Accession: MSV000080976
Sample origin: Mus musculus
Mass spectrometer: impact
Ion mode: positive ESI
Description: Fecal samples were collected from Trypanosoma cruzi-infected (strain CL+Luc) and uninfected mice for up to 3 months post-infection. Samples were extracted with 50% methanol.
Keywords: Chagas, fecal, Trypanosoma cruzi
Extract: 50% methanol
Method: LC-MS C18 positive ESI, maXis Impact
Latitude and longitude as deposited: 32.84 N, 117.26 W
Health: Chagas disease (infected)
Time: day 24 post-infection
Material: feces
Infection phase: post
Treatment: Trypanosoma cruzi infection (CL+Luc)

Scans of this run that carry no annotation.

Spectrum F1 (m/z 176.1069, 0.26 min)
70.070   100
71.075   4
86.065   3
87.050   4
98.064   8
113.075   53
114.059   6
116.075   8
130.102   6
159.080   14

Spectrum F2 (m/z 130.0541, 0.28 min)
70.070   12
82.069   8
84.049   18
84.085   100

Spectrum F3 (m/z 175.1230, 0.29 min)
70.070   100
84.085   4
98.064   6
101.012   5
113.076   17
116.076   9
119.023   5
130.101   20
159.082   5
175.124   6

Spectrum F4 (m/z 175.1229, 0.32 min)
70.070   100
71.074   4
72.087   7
98.065   6
113.076   9
116.074   19
119.023   7
130.102   24
131.007   5
131.025   6

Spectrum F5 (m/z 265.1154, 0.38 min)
81.050   8
122.076   100
144.052   43
147.018   10
162.998   15
173.033   9
190.993   26
192.993   7
218.988   32
220.986   8

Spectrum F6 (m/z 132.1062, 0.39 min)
69.074   11
84.086   18
86.101   100
87.103   4
112.025   4
123.021   6

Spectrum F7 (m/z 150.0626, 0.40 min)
61.017   35
84.049   63
86.997   73
100.028   25
105.008   100
110.014   20
118.039   22
123.018   43
128.024   34
146.034   32

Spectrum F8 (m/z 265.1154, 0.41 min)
86.101   11
98.980   9
122.075   100
132.106   10
137.050   9
144.052   44
162.998   12
173.033   11
190.993   17
218.987   16

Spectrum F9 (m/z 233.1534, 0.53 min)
69.076   18
84.086   18
84.964   13
86.101   100
98.979   23
100.080   15
110.074   22
116.075   15
186.079   13
203.052   20

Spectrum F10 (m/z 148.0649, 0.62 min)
70.071   6
84.049   95
84.085   100
85.091   14
86.999   10
91.058   7
100.115   21
102.059   8
105.007   9
133.036   8

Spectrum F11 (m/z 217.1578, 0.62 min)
70.070   6
84.085   100
86.101   19
116.076   11
119.024   11
129.006   8
129.106   13
130.090   36
143.022   7
147.017   7

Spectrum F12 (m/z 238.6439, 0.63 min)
84.049   18
84.085   50
91.058   24
119.054   33
123.049   30
130.089   31
136.080   100
146.065   17
150.058   24
165.058   17

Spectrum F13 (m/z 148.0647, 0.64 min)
70.069   4
84.049   100
84.085   68
85.054   4
85.090   14
91.060   5
100.119   6
105.009   10

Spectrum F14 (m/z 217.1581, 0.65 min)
70.071   10
72.087   20
84.085   100
84.966   10
86.101   10
116.075   19
129.109   9
130.091   27
147.018   10
147.118   13

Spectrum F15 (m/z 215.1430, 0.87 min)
70.070   45
72.086   47
84.084   9
84.965   17
86.102   7
102.976   5
116.075   100
125.078   6
147.118   6
174.991   5

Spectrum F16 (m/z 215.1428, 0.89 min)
70.071   38
72.085   34
84.085   18
84.964   19
86.101   7
102.976   8
116.076   100
130.090   9
158.931   5
174.991   6

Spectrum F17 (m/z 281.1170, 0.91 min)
84.083   5
103.059   15
120.085   100
121.089   8
130.090   6
136.080   14
151.128   16
165.059   7
235.185   29
236.188   6

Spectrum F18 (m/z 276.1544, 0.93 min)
84.086   18
86.102   8
129.106   9
130.090   13
198.933   8
216.945   19
234.955   100
235.182   8
235.954   13
252.967   38

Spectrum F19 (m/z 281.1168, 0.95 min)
84.084   11
103.059   14
110.076   10
120.085   100
121.089   8
136.082   10
147.116   10
151.127   28
235.184   67
236.188   13

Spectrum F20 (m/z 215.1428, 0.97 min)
70.070   31
72.086   42
84.086   12
84.964   23
102.975   5
103.059   4
116.075   100
169.062   5
174.986   5
194.952   5

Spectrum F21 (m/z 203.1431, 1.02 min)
84.086   12
86.101   100
110.074   10
120.086   12
132.107   37
174.061   5
174.989   29
176.987   6
178.983   5
184.974   10

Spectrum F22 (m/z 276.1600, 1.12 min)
86.102   12
110.076   5
130.092   6
169.934   6
198.934   10
216.945   15
234.955   100
235.954   6
236.956   9
252.966   33

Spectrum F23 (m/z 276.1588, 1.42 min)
86.102   9
132.106   7
136.080   10
198.933   11
213.930   4
216.945   12
234.955   100
235.953   7
236.954   7
252.967   28

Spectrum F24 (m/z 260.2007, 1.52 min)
84.086   12
86.102   21
130.091   14
132.108   10
159.096   11
216.945   18
230.935   16
234.955   100
236.951   14
252.965   31

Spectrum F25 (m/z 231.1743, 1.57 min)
69.076   5
70.071   7
84.085   11
86.101   100
117.062   4
132.085   6
159.095   5
170.057   5
194.949   4
216.943   6

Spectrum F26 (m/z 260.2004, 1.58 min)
84.087   10
84.964   10
147.116   9
212.923   12
216.944   11
230.933   10
234.956   100
236.952   18
248.942   17
252.964   24

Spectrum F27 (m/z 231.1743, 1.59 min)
69.075   16
70.070   5
72.086   13
74.067   5
84.085   12
86.101   100
154.944   5
158.932   6
170.063   5
216.946   6

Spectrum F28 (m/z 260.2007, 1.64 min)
84.086   16
86.100   10
129.105   13
132.106   11
212.921   14
216.945   16
234.954   100
235.955   10
248.941   12
252.965   31

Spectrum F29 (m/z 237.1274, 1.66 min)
120.086   43
130.090   7
166.091   7
169.937   12
183.916   9
198.935   12
201.930   9
203.941   12
216.945   12
234.956   100

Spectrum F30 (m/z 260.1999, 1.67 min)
84.050   13
198.934   15
212.924   15
216.943   17
230.935   13
234.955   100
235.953   14
236.951   21
248.944   14
252.964   23
